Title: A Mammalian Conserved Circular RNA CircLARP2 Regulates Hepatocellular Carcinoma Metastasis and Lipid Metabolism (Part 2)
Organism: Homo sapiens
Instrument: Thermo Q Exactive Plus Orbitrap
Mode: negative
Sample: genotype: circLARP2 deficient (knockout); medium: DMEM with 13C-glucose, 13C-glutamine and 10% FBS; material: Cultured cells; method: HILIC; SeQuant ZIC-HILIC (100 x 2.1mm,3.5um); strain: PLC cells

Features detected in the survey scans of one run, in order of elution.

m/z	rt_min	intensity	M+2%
380.162	6.17	2.2e5	-
755.145	6.17	1.6e5	-
427.163	6.18	6.0e5	35
495.151	6.18	3.5e5	44
563.138	6.18	3.3e5	37
483.195	6.18	3.0e5	-
619.170	6.18	2.6e5	-
425.163	6.18	2.4e5	-
493.151	6.18	1.7e5	-
483.319	6.19	9.9e5	-
347.220	6.19	7.4e5	-
485.326	6.19	5.2e5	-
395.153	6.19	4.8e5	-
493.353	6.19	4.7e5	-
415.208	6.19	4.2e5	-
495.360	6.19	4.2e5	-
494.356	6.19	4.0e5	-
497.366	6.19	3.2e5	-
424.155	6.19	2.9e5	-
486.330	6.19	2.7e5	-
404.301	6.19	2.3e5	-
629.126	6.19	2.1e5	-
580.235	6.19	1.9e5	-
401.291	6.19	1.8e5	-
455.210	6.19	1.5e5	-
394.272	6.19	1.5e5	-
490.343	6.19	3.5e5	-
616.284	6.19	2.0e5	-
548.297	6.20	5.8e5	24
492.350	6.20	4.7e5	-
491.346	6.20	2.8e5	-
488.336	6.20	2.4e5	-
489.340	6.20	1.9e5	-
291.233	6.20	1.7e5	-
551.307	6.20	1.6e5	-
684.272	6.20	1.6e5	-
445.190	6.21	9.4e5	-
365.246	6.21	2.3e5	60
197.049	6.21	2.1e5	-
478.847	6.21	1.8e5	-
318.952	6.21	1.5e5	-
420.288	6.21	1.5e5	-
310.931	6.22	2.4e5	-
453.926	6.22	2.2e5	-
534.861	6.22	2.1e5	-
521.913	6.22	1.9e5	-
195.033	6.22	1.6e5	-
189.932	6.22	1.5e5	-
258.916	6.22	5.1e5	-
412.192	6.22	4.0e5	-
461.185	6.22	2.7e5	-
375.275	6.22	2.6e5	-
598.853	6.22	2.3e5	-
714.844	6.22	2.0e5	-
330.899	6.23	6.6e5	-
724.873	6.23	4.5e5	-
466.873	6.23	4.0e5	-
523.364	6.23	2.8e5	-
396.218	6.23	2.6e5	-
148.939	6.23	2.5e5	-
446.906	6.23	1.5e5	-
397.894	6.24	1.6e5	-
656.885	6.24	6.9e5	-
600.854	6.24	5.5e5	-
510.882	6.24	4.8e5	-
578.870	6.24	4.1e5	-
646.857	6.24	3.2e5	-
326.903	6.25	8.2e5	-
530.865	6.25	2.0e5	-
352.828	6.26	1.8e5	-
316.874	6.26	1.6e5	-
362.237	6.26	1.7e5	-
450.299	6.27	9.9e5	-
889.564	6.27	2.2e5	-
453.309	6.28	3.2e5	-
508.341	6.28	1.9e5	-
518.286	6.28	1.8e5	-
719.388	6.28	1.7e5	-
511.351	6.28	1.7e5	-
639.360	6.28	5.1e5	-
649.393	6.28	2.8e5	-
451.302	6.28	2.4e5	-
707.347	6.28	2.3e5	66
647.387	6.28	1.8e5	-
772.325	6.28	1.6e5	-
653.407	6.29	2.0e5	50
636.350	6.29	8.1e5	29
576.389	6.29	7.4e5	-
577.392	6.29	7.1e5	-
587.426	6.29	6.2e5	18
398.233	6.29	4.3e5	-
704.337	6.29	3.5e5	-
641.366	6.29	3.0e5	25
651.400	6.29	2.8e5	-
341.142	6.29	2.6e5	-
648.390	6.29	2.5e5	-
646.383	6.29	2.2e5	-
650.396	6.29	2.0e5	-
558.333	6.29	2.0e5	-
378.276	6.30	1.6e5	-
480.346	6.31	3.7e5	-
481.332	6.31	2.9e5	-
388.307	6.31	2.3e5	-
433.332	6.31	1.7e5	-
455.211	6.32	2.9e5	-
458.221	6.32	2.3e5	-
221.155	6.33	3.3e5	-
313.221	6.33	3.3e5	-
714.845	6.33	1.5e5	-
792.861	6.33	2.0e5	-
599.395	6.34	4.9e5	23
597.388	6.34	4.7e5	-
594.378	6.34	4.0e5	-
724.873	6.34	3.8e5	-
668.841	6.34	3.0e5	-
596.384	6.34	2.8e5	-
736.829	6.34	1.8e5	-
521.913	6.34	1.7e5	-
589.901	6.34	1.6e5	-
396.218	6.35	4.4e5	-
397.236	6.36	4.2e5	-
465.223	6.36	1.8e5	-
559.334	6.37	3.6e5	-
634.243	6.37	2.6e5	-
557.327	6.37	2.1e5	-
496.363	6.37	1.0e6	-
489.340	6.37	8.9e5	-
551.307	6.37	8.3e5	-
580.235	6.37	7.9e5	33
499.373	6.37	5.7e5	25
553.314	6.37	4.3e5	30
561.340	6.37	3.4e5	-
560.337	6.37	3.3e5	-
563.347	6.37	3.2e5	-
619.294	6.37	3.2e5	-
558.330	6.37	3.2e5	-
562.344	6.37	3.1e5	-
565.354	6.37	2.6e5	-
283.264	6.37	2.4e5	-
556.324	6.37	2.3e5	-
538.268	6.37	2.2e5	-
583.245	6.37	2.1e5	-
621.302	6.37	2.0e5	-
820.248	6.37	2.0e5	-
564.351	6.37	1.9e5	-
629.328	6.37	1.6e5	-
631.335	6.37	1.5e5	-
684.272	6.38	5.9e5	24
752.259	6.38	3.9e5	26
687.282	6.38	2.1e5	-
183.856	6.38	1.6e5	-
628.325	6.38	1.5e5	-
279.233	6.38	1.5e5	-
337.205	6.39	5.5e5	-
114.934	6.39	5.4e5	-
902.608	6.40	2.3e5	-
367.158	6.40	1.9e5	-
305.248	6.40	5.8e5	-
899.597	6.40	2.5e5	-
886.553	6.40	2.5e5	-
311.299	6.41	2.2e5	-
119.907	6.41	1.8e5	-
299.259	6.42	4.4e5	-
309.293	6.42	2.0e5	-
506.325	6.43	6.1e5	-
508.331	6.43	2.4e5	-
511.342	6.44	3.1e5	19
509.335	6.44	2.8e5	-
453.926	6.44	2.3e5	-
550.825	6.44	2.0e5	-
188.903	6.45	3.8e5	-
320.871	6.46	1.9e5	-
353.927	6.46	1.5e5	-
530.865	6.47	2.3e5	-
113.989	6.47	2.9e5	-
282.883	6.47	1.9e5	-
901.604	6.47	1.7e5	-
670.837	6.47	1.7e5	-
310.914	6.47	1.6e5	-
296.890	6.48	1.8e5	-
340.203	6.49	5.7e5	-
407.187	6.50	3.6e5	-
532.866	6.50	6.2e5	-
285.877	6.50	4.1e5	-
249.964	6.50	3.6e5	-
498.913	6.50	2.8e5	-
388.858	6.50	2.7e5	-
170.944	6.50	2.7e5	-
294.950	6.50	2.3e5	-
182.900	6.50	1.8e5	-
456.240	6.50	1.8e5	-
333.938	6.50	1.5e5	-
362.938	6.51	4.4e5	-
392.865	6.51	2.6e5	-
578.870	6.51	4.7e5	-
714.845	6.51	2.2e5	-
308.916	6.52	3.8e5	-
262.912	6.52	3.7e5	-
240.929	6.52	3.5e5	-
444.891	6.52	2.0e5	-
220.846	6.52	1.5e5	-
538.869	6.52	5.6e5	-
724.873	6.52	5.3e5	-
600.315	6.52	4.1e5	-
485.348	6.52	3.9e5	-
888.560	6.52	3.7e5	-
230.869	6.52	2.2e5	-
478.847	6.52	1.9e5	-
460.853	6.52	1.6e5	-
335.907	6.52	1.6e5	-
464.878	6.53	8.1e5	-
317.951	6.53	4.0e5	-
528.840	6.53	1.6e5	-
606.856	6.54	4.4e5	-
129.976	6.54	3.6e5	-
598.853	6.54	1.9e5	-
454.849	6.54	1.9e5	-
742.831	6.54	1.8e5	-
804.816	6.54	1.5e5	-
602.849	6.54	2.2e5	-
782.832	6.54	1.6e5	-
223.841	6.55	3.3e5	-
397.893	6.55	1.6e5	-
398.886	6.57	8.2e5	-
430.925	6.57	4.0e5	-
668.841	6.57	3.9e5	-
342.872	6.57	3.8e5	-
620.355	6.57	3.5e5	-
674.843	6.57	2.8e5	-
555.376	6.57	2.5e5	-
688.342	6.57	1.7e5	-
512.879	6.57	1.6e5	-
403.895	6.58	1.5e5	-
449.219	6.59	1.6e5	-
313.909	6.60	2.9e5	-
499.364	6.60	2.4e5	-
373.236	6.60	2.1e5	-
340.940	6.60	2.1e5	-
511.364	6.61	2.8e5	-
566.900	6.61	2.1e5	-
596.828	6.61	1.6e5	-
402.894	6.61	9.5e5	-
226.963	6.61	8.2e5	-
199.931	6.61	2.9e5	-
597.305	6.61	2.3e5	-
534.861	6.62	2.6e5	-
656.885	6.62	7.7e5	-
470.881	6.62	6.7e5	-
600.854	6.62	5.7e5	-
482.837	6.62	3.1e5	-
215.921	6.62	2.8e5	-
792.860	6.62	2.7e5	-
410.860	6.62	2.6e5	-
736.829	6.62	2.5e5	-
618.812	6.62	1.5e5	-
185.911	6.63	1.8e5	-
331.264	6.64	9.1e5	17
374.906	6.64	6.2e5	-
442.894	6.64	5.6e5	-
510.882	6.64	5.4e5	-
318.875	6.64	3.0e5	-
646.857	6.64	2.9e5	-
274.885	6.64	2.8e5	-
324.877	6.64	2.6e5	-
385.939	6.64	2.4e5	-
521.913	6.64	2.0e5	-
158.892	6.64	2.0e5	-
589.901	6.64	1.7e5	-
238.932	6.65	1.0e6	-
266.919	6.65	6.7e5	-
102.957	6.65	6.2e5	-
104.954	6.65	2.7e5	-
376.903	6.65	2.2e5	-
860.848	6.65	1.7e5	-
340.285	6.66	6.3e5	-
342.292	6.66	2.7e5	27
352.326	6.66	1.9e5	-
350.319	6.66	1.8e5	-
365.252	6.66	1.6e5	-
736.264	6.67	2.3e5	-
603.300	6.67	2.0e5	-
537.319	6.67	1.9e5	-
600.290	6.68	6.4e5	15
668.277	6.68	3.2e5	-
477.358	6.68	8.8e5	-
479.364	6.68	8.2e5	-
481.371	6.68	6.3e5	-
475.351	6.68	6.1e5	-
535.312	6.68	5.5e5	-
564.240	6.68	3.8e5	-
384.161	6.68	3.6e5	-
473.345	6.68	3.2e5	-
118.927	6.68	3.0e5	-
483.378	6.68	2.6e5	-
474.348	6.68	2.2e5	-
567.351	6.68	1.8e5	-
372.311	6.70	6.7e5	24
527.182	6.70	6.3e5	-
156.981	6.70	5.1e5	-
405.159	6.70	3.1e5	-
362.283	6.70	2.6e5	-
136.891	6.70	2.4e5	-
442.166	6.70	2.3e5	-
384.352	6.70	2.1e5	-
382.235	6.70	2.1e5	-
303.200	6.70	2.1e5	-
469.150	6.70	1.8e5	-
382.345	6.70	1.7e5	-
144.923	6.70	9.8e5	-
391.208	6.70	9.7e5	-
425.258	6.70	9.6e5	-
118.927	6.70	4.0e5	-
197.049	6.70	2.2e5	-
101.924	6.70	2.0e5	-
117.925	6.70	1.9e5	-
569.433	6.70	1.7e5	-
114.949	6.70	1.6e5	-
571.440	6.70	1.5e5	-
604.429	6.70	1.5e5	-
367.198	6.71	1.0e6	-
160.935	6.71	9.6e5	-
265.266	6.71	9.1e5	-
100.926	6.71	9.0e5	-
459.195	6.71	8.3e5	-
400.155	6.71	8.0e5	9
114.934	6.71	7.8e5	-
363.185	6.71	7.4e5	-
267.273	6.71	7.1e5	-
263.260	6.71	6.3e5	-
374.132	6.71	5.8e5	48
132.923	6.71	5.3e5	-
369.205	6.71	5.3e5	-
610.390	6.71	5.3e5	23
594.396	6.71	5.2e5	9
361.178	6.71	5.0e5	-
102.938	6.71	5.0e5	-
113.926	6.71	4.2e5	-
269.280	6.71	4.0e5	-
554.382	6.71	3.9e5	-
353.164	6.71	3.8e5	-
160.974	6.71	3.6e5	-
261.253	6.71	3.5e5	-
557.392	6.71	3.3e5	-
354.150	6.71	2.6e5	-
195.033	6.71	2.5e5	-
126.930	6.71	2.4e5	-
159.939	6.71	2.0e5	-
333.254	6.71	2.0e5	-
359.171	6.71	2.0e5	-
331.247	6.71	1.9e5	-
613.398	6.71	1.8e5	-
620.423	6.71	1.8e5	-
399.234	6.71	1.8e5	-
379.180	6.71	1.7e5	-
366.193	6.71	1.6e5	-
176.930	6.71	1.6e5	-
128.950	6.72	5.8e5	-
392.211	6.72	1.8e5	-
134.894	6.72	7.4e5	-
403.163	6.72	7.4e5	-
132.942	6.72	3.3e5	-
426.261	6.72	2.5e5	-
559.399	6.72	1.8e5	-
335.260	6.72	1.7e5	-
567.426	6.72	1.6e5	-
460.199	6.72	1.6e5	-
471.151	6.73	3.4e5	-
595.170	6.73	3.0e5	-
539.139	6.73	2.2e5	-
299.259	6.74	4.9e5	-
607.126	6.74	2.2e5	-
663.158	6.74	1.9e5	-
392.865	6.74	1.6e5	-
238.931	6.75	7.4e5	-
148.061	6.75	5.8e5	-
374.906	6.75	3.6e5	-
330.899	6.75	3.5e5	-
326.903	6.75	2.8e5	-
192.929	6.75	1.0e6	36
520.910	6.75	9.5e5	4
328.903	6.75	8.9e5	-
396.891	6.75	8.7e5	-
190.928	6.75	7.4e5	-
334.906	6.75	6.6e5	-
402.894	6.75	5.1e5	-
260.916	6.75	5.1e5	-
266.919	6.75	4.8e5	-
394.890	6.75	4.1e5	-
442.894	6.75	3.5e5	-
398.886	6.75	3.2e5	-
470.881	6.75	2.7e5	-
258.916	6.75	2.2e5	-
308.916	6.75	2.2e5	-
342.872	6.75	2.0e5	-
532.866	6.75	1.9e5	-
102.933	6.75	1.6e5	-
578.869	6.75	1.6e5	-
306.919	6.75	7.1e5	-
588.898	6.75	6.0e5	-
464.878	6.75	3.1e5	-
